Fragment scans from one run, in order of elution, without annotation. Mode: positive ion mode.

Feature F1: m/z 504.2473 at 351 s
strong (>30%): 504.249
medium (5-30%): 468.280
weak (<5%): 133.062 169.104 173.058 191.100 193.089 203.912 214.089 221.046 261.080 266.185 269.038 301.169 310.168 316.219 370.272 450.265 479.891 502.260 502.291 502.451

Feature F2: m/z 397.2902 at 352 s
strong (>30%): 299.162 317.211 379.289 397.295
medium (5-30%): 113.021 152.013 199.075 228.085 241.138 254.186 281.140 282.218 293.155 295.188 297.211 307.129 313.137 323.212 327.185 363.259 383.159 395.161

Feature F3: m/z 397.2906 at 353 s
strong (>30%): 317.206 397.291
medium (5-30%): 149.097 163.075 179.142 183.097 187.033 254.182 255.193 260.121 270.179 282.222 283.187 293.218 295.186 299.159 310.223 318.206 324.224 350.172 379.149 379.285

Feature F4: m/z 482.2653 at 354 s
strong (>30%): 450.239 452.235
medium (5-30%): 141.047 163.070 181.036 209.029 226.060 244.071 245.075 396.250 451.242 453.248 454.237 480.226 482.265
weak (<5%): 129.076 133.084 432.244 438.881 450.342 450.486 479.275

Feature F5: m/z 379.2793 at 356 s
strong (>30%): 279.191 377.229 379.284
medium (5-30%): 91.054 173.131 207.142 258.125 280.194 281.153 295.161 301.173 313.163 319.163 331.188 337.145 344.257 345.261 348.135 359.217 365.192 369.150 377.165

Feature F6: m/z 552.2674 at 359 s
strong (>30%): 552.270
medium (5-30%): 263.132 282.144 295.160 301.175 313.168 331.182 332.190 371.151 460.203 462.304 522.244
weak (<5%): 106.006 133.100 142.848 229.168 246.079 285.026 295.227 315.184 408.260 491.240

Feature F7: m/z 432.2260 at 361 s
strong (>30%): 432.227
medium (5-30%): 384.199
weak (<5%): 137.132 139.144 163.081 169.044 219.094 226.959 227.952 247.128 291.191 293.028 294.184 299.899 318.221 353.054 363.150 364.138 365.210 367.828 376.729 400.161

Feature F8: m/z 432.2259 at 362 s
strong (>30%): 432.227
weak (<5%): 206.103 208.125 225.115 239.148 263.139 278.890 280.214 304.112 308.934 333.159 342.052 354.053 367.179 373.170 386.852 388.852 388.882 392.001 423.042 426.109 428.121

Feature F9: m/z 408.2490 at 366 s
strong (>30%): 408.250
medium (5-30%): 145.033 365.230 366.236 405.262 406.266
weak (<5%): 167.070 172.077 246.061 263.164 277.207 281.149 294.164 295.174 313.162 315.214 333.192 373.026 379.217 384.866 387.248 389.684

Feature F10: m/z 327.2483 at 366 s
strong (>30%): 327.249
medium (5-30%): 146.111 198.082 207.127 208.151 222.127 279.106 280.931 283.117 294.150 295.146

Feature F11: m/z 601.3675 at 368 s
strong (>30%): 601.369
medium (5-30%): 119.090 135.080 199.033 210.960 214.073 253.151 279.194 289.167 309.186 325.107 361.291 375.205 425.657 426.158 439.679 473.726 526.149 531.238 535.269 599.277 599.382

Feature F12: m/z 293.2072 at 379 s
strong (>30%): 293.208
medium (5-30%): 107.085 108.088 133.976 139.079 143.086 148.090 153.102 186.919 197.033 199.154 207.165 215.033 215.176 227.064 228.102 235.200 237.992 260.166 273.212 277.213 291.191

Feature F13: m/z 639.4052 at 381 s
strong (>30%): 639.410
weak (<5%): 127.033 147.051 151.121 167.066 196.104 209.014 241.076 286.314 364.287 365.188 475.353 508.236 509.327 520.259 527.059 527.438 553.309 567.059 567.306 593.087 637.346

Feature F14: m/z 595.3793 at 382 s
strong (>30%): 595.382
medium (5-30%): 184.116 243.123 593.277
weak (<5%): 108.051 173.097 185.081 189.124 227.124 230.109 271.239 277.155 279.195 292.171 335.157 337.232 354.200 355.302 494.833 509.277 590.734 592.366

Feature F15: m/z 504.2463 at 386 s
strong (>30%): 504.249
medium (5-30%): 152.079 171.065 183.099 187.027 226.949 249.170 262.070 315.175 334.934 345.244 370.874 371.163 388.199 395.219 406.182 425.111 439.996 456.089 457.274 465.325 485.346

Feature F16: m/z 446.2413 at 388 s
strong (>30%): 446.242
weak (<5%): 247.127 283.120 287.165 288.163 301.175 310.121 319.173 328.182 359.224 380.004 380.128 392.083 412.420 428.087 440.877 444.086

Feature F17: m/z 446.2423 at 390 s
strong (>30%): 446.245
weak (<5%): 446.150

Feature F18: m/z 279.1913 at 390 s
strong (>30%): 279.193
medium (5-30%): 121.105 129.053 135.114 140.982 147.079 147.113 149.023 157.157 181.063 189.165 200.938 201.091 206.106 213.922 227.151 230.928 231.174 236.083 250.165 261.212 277.138

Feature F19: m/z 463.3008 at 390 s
strong (>30%): 463.302
medium (5-30%): 337.168 417.176
weak (<5%): 140.078 142.054 181.098 191.034 199.105 216.097 218.081 237.020 243.116 249.183 263.129 269.955 314.180 319.159 334.115 364.944 377.199 443.242 460.273

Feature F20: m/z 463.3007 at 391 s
strong (>30%): 463.300
medium (5-30%): 139.041 215.087 377.202 379.229
weak (<5%): 127.040 151.114 166.042 227.051 227.925 236.015 238.105 255.160 273.982 331.385 338.163 346.021 364.864 365.145 420.875 425.838 461.336

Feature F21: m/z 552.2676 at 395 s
strong (>30%): 552.263
medium (5-30%): 147.046 226.944 229.084 264.092 278.204 278.857 281.112 338.906 341.023 403.213 425.034 434.981 436.884 438.354 459.164 460.321 465.257 492.229 493.302 520.243 522.239

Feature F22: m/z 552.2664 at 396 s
strong (>30%): 552.269
medium (5-30%): 109.059 113.027 157.098 164.073 189.163 196.099 211.068 214.124 237.063 263.128 278.206 293.138 295.117 326.958 380.844 399.151 426.270 446.227 465.240 519.302 540.709

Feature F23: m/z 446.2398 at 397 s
strong (>30%): 446.242
medium (5-30%): 376.258 444.230
weak (<5%): 171.076 209.060 219.096 296.007 304.101 310.763 314.875 331.221 339.162 341.056 387.365 388.993 401.165 412.114 420.924 424.185 427.362 429.861 430.975

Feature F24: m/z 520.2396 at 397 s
strong (>30%): 520.242
medium (5-30%): 107.048 123.043 140.066 146.010 147.038 245.886 263.128 281.201 287.110 290.967 302.061 304.133 313.281 357.138 359.878 371.179 371.851 404.945 433.218 470.863 517.364

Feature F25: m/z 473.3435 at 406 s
strong (>30%): 473.346
medium (5-30%): 200.826 200.953 279.096 296.178 297.124 308.215 317.888 319.092 327.149 332.096 332.139 358.133 361.879 363.144 384.816 397.304 425.839 428.204 429.865 470.264 471.339

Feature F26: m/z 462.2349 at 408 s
strong (>30%): 462.239
medium (5-30%): 147.043 338.188
weak (<5%): 166.004 185.089 220.177 221.120 226.965 228.936 234.106 237.127 249.146 273.058 276.152 284.878 299.179 307.171 366.082 387.115 394.836 441.828 460.124

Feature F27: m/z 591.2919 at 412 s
strong (>30%): 591.293
medium (5-30%): 119.978 129.051 179.071 203.103 226.956 239.151 284.140 331.165 333.167 346.181 386.188 395.268 436.714 446.694 468.914 501.853 513.193 567.387 579.766 589.202 589.377

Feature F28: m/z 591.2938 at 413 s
strong (>30%): 591.295
weak (<5%): 107.968 123.058 173.084 189.165 217.125 234.026 250.181 259.105 294.007 307.122 333.170 334.057 341.277 377.186 391.261 423.223 472.320 506.859 511.850 525.452 561.301

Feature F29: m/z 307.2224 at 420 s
strong (>30%): 307.224
medium (5-30%): 125.025 267.189
weak (<5%): 126.883 160.018 160.933 161.987 169.072 170.203 181.058 223.119 246.142 253.139 255.148 256.899 261.179 275.206 287.056 289.215 305.116 305.168 305.207

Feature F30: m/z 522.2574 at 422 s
strong (>30%): 522.259
medium (5-30%): 164.079 181.002 182.080 218.126 290.160 320.869 325.197 339.929 348.299 375.244 381.185 383.910 427.249 431.244 455.151 458.801 460.196 471.144 476.860 481.379 520.250

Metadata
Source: Cyanobacteria
Acquired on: maXis
Preparation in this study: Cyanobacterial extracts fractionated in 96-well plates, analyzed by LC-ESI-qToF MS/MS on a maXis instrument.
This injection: method: LC-ESI-qToF MS/MS, maXis
Title: Cyanobacteria
